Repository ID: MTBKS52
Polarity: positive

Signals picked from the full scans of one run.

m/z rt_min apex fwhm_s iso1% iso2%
100.508 7.08 2.2e1 5 - -
186.960 7.09 3.9e1 3 - -
112.016 7.09 3.8e1 5 - -
201.011 7.09 3.3e1 10 - -
111.986 7.09 2.3e1 4 - -
601.309 7.09 5.3e0 4 - -
235.169 7.11 9.1e0 4 - -
139.026 7.11 6.1e0 7 - -
311.219 7.12 1.2e1 2 - -
213.144 7.12 5.8e0 5 - -
711.368 7.13 2.8e1 4 - -
149.140 7.13 2.1e1 4 - -
346.267 7.13 9.1e0 4 - -
117.964 7.14 8.1e0 4 - -
277.205 7.14 5.1e0 5 - -
100.015 7.14 5.1e0 5 - -
196.146 7.15 1.3e1 4 - -
125.965 7.15 6.1e0 5 - -
155.005 7.16 4.3e1 6 - -
111.981 7.18 2.1e1 12 - -
241.888 7.18 1.9e1 5 - -
297.232 7.19 1.0e1 3 - -
276.210 7.20 1.9e1 4 - -
141.001 7.21 5.1e0 4 - -
201.009 7.23 2.8e1 3 - -
139.985 7.24 2.1e1 6 - -
115.965 7.25 1.9e1 5 - -
236.940 7.25 8.1e0 2 - -
142.965 7.27 1.4e1 4 - -
153.011 7.27 8.5e0 6 - -
102.136 7.28 5.1e0 3 - -
201.012 7.30 3.7e1 16 - -
159.968 7.30 1.6e1 10 - -
114.969 7.30 1.0e1 2 - -
102.039 7.30 5.6e0 5 - -
101.075 7.31 5.1e0 5 - -
115.969 7.31 2.3e1 10 - -
141.002 7.33 5.1e0 2 - -
130.007 7.34 5.1e0 8 - -
100.013 7.34 5.1e0 5 - -
112.520 7.34 5.1e0 4 - -
113.017 7.35 8.1e0 10 - -
165.985 7.35 6.1e0 3 - -
143.965 7.36 1.2e1 4 - -
140.959 7.36 8.3e0 4 - -
391.281 7.37 5.1e0 3 - -
182.986 7.38 3.6e1 5 16 42
111.987 7.38 2.0e1 10 - -
241.891 7.38 1.4e1 6 - -
107.075 7.38 5.1e0 2 - -
117.963 7.39 1.1e1 5 - -
112.524 7.39 8.8e0 6 - -
236.946 7.39 6.1e0 7 - -
114.973 7.40 1.1e1 5 - -
169.982 7.41 1.9e1 4 - -
185.988 7.42 1.8e1 3 - -
111.522 7.43 1.3e1 11 - -
127.045 7.44 5.4e0 5 - -
126.963 7.45 6.1e0 3 - -
107.078 7.46 5.1e0 3 - -
171.994 7.47 1.2e1 9 - -
156.993 7.47 8.1e0 3 - -
285.065 7.47 7.1e0 3 - -
165.131 7.48 3.4e1 6 - -
125.969 7.48 5.1e0 4 - -
147.120 7.49 2.6e1 5 - -
102.093 7.49 2.6e1 23 - -
158.011 7.50 1.4e1 2 - -
114.976 7.50 6.1e0 4 - -
159.970 7.51 1.4e1 5 - -
202.017 7.51 1.0e1 3 - -
130.970 7.52 4.2e1 16 - -
126.957 7.52 6.1e0 4 - -
201.017 7.53 2.8e1 6 - -
117.967 7.53 1.0e1 5 - -
182.985 7.54 3.6e1 4 - -
323.095 7.54 1.8e1 5 - -
167.141 7.54 9.9e0 6 - -
425.191 7.54 6.1e0 3 - -
171.156 7.54 6.1e0 5 - -
133.106 7.54 4.3e0 4 - -
114.971 7.55 8.1e0 5 - -
113.017 7.55 7.3e0 3 - -
266.066 7.56 4.1e1 3 - -
385.172 7.56 3.8e1 3 - -
149.136 7.56 3.3e1 5 - -
159.116 7.56 1.7e1 3 - -
143.964 7.56 1.5e1 6 - -
159.973 7.56 1.3e1 4 - -
151.114 7.56 5.1e0 5 - -
139.984 7.57 1.7e1 3 - -
155.001 7.59 4.4e1 5 - -
169.980 7.59 2.3e1 9 - -
112.521 7.59 5.4e0 7 - -
130.967 7.59 4.5e1 4 - -
186.958 7.59 3.2e1 6 - -
115.968 7.60 1.5e1 5 - -
196.141 7.62 5.2e0 3 - -
353.234 7.63 2.5e1 3 - -
100.509 7.63 1.9e1 10 - -
142.964 7.64 1.2e1 3 - -
119.087 7.64 1.9e1 6 - -
135.121 7.65 2.8e1 5 - -
273.084 7.65 2.5e1 4 - -
137.134 7.65 2.2e1 6 - -
119.091 7.65 2.0e1 5 - -
105.071 7.65 1.8e1 3 - -
865.388 7.65 5.1e0 4 - -
198.158 7.66 2.0e1 4 - -
125.965 7.66 6.1e0 3 - -
281.083 7.67 9.1e0 4 - -
111.987 7.68 2.6e1 18 - -
130.012 7.69 5.1e0 5 - -
171.994 7.71 1.3e1 8 - -
303.885 7.73 9.5e0 6 - -
153.013 7.73 7.1e0 3 - -
112.958 7.74 1.1e1 5 - -
140.999 7.74 8.1e0 11 - -
182.988 7.75 3.5e1 5 - -
100.512 7.75 1.6e1 18 - -
156.970 7.75 6.1e0 3 - -
142.964 7.75 1.1e1 2 - -
154.996 7.76 4.5e1 3 - -
107.079 7.76 6.1e0 6 - -
297.103 7.77 7.1e0 5 - -
172.001 7.78 8.1e0 4 - -
102.094 7.79 2.6e1 10 - -
158.008 7.79 1.2e1 7 - -
201.006 7.81 2.7e1 5 - -
185.988 7.81 1.9e1 12 - -
169.976 7.82 1.4e1 7 - -
117.962 7.82 1.3e1 5 - -
111.521 7.82 1.1e1 13 - -
137.991 7.82 1.0e1 4 - -
156.966 7.82 9.1e0 3 - -
159.970 7.83 1.1e1 4 - -
147.971 7.83 5.1e0 4 - -
143.964 7.84 1.4e1 4 - -
100.012 7.86 8.1e0 3 - -
182.984 7.87 4.1e1 7 - -
639.250 7.87 3.8e1 7 - -
531.301 7.87 3.0e1 3 - -
257.229 7.87 2.8e1 5 - -
513.290 7.87 1.1e1 6 - -
149.957 7.87 8.1e0 5 - -
243.881 7.87 7.1e0 5 - -
156.005 7.87 5.1e0 4 - -
607.319 7.88 2.0e1 3 - -
142.966 7.88 1.9e1 5 - -
679.264 7.88 1.4e1 5 - -
620.216 7.88 8.1e0 6 - -
138.982 7.89 5.4e0 3 - -
125.970 7.89 5.1e0 4 - -
115.968 7.91 2.0e1 15 - -
102.514 7.91 4.5e0 10 - -
139.982 7.91 2.5e1 5 - -
284.240 7.93 5.8e0 5 - -
130.007 7.94 6.1e0 4 - -
115.963 7.95 1.6e1 7 - -
130.010 7.95 6.1e0 4 - -
169.981 7.96 1.6e1 3 - -
257.241 7.96 1.5e1 4 - -
569.280 7.96 5.1e0 6 - -
159.969 7.97 1.5e1 5 - -
303.888 7.97 1.2e1 5 - -
683.297 7.97 5.1e0 4 - -
531.293 7.98 2.3e1 5 - -
147.971 7.98 1.0e1 4 20 -
201.014 7.99 4.1e1 14 - -
301.255 8.00 3.5e1 4 - -
185.991 8.00 2.2e1 3 - -
165.986 8.00 7.1e0 6 - -
100.513 8.01 1.9e1 4 - -
149.959 8.01 1.0e1 7 - -
113.014 8.01 6.2e0 4 - -
156.014 8.01 5.1e0 4 - -
101.076 8.02 5.1e0 7 - -
130.968 8.02 3.8e1 4 - -
102.096 8.02 2.2e1 13 - -
102.092 8.03 2.3e1 11 - -
171.148 8.03 7.1e0 3 - -
679.270 8.04 1.1e1 5 - -
139.989 8.05 2.1e1 7 - -
117.959 8.07 7.1e0 4 - -
100.510 8.08 2.3e1 22 - -
114.969 8.08 9.9e0 5 - -
100.012 8.08 7.1e0 4 - -
169.979 8.09 1.6e1 5 - -
184.990 8.10 1.5e1 4 - -
112.519 8.10 8.1e0 5 - -
171.998 8.12 1.3e1 4 - -
636.251 8.12 7.1e0 3 - -
186.961 8.13 4.1e1 13 - -
201.010 8.13 3.7e1 5 - -
149.952 8.13 9.1e0 6 - -
137.971 8.13 6.1e0 5 - -
158.002 8.14 1.0e1 3 - -
275.893 8.14 6.1e0 4 - -
130.008 8.14 5.1e0 3 - -
156.967 8.18 1.6e1 6 - -
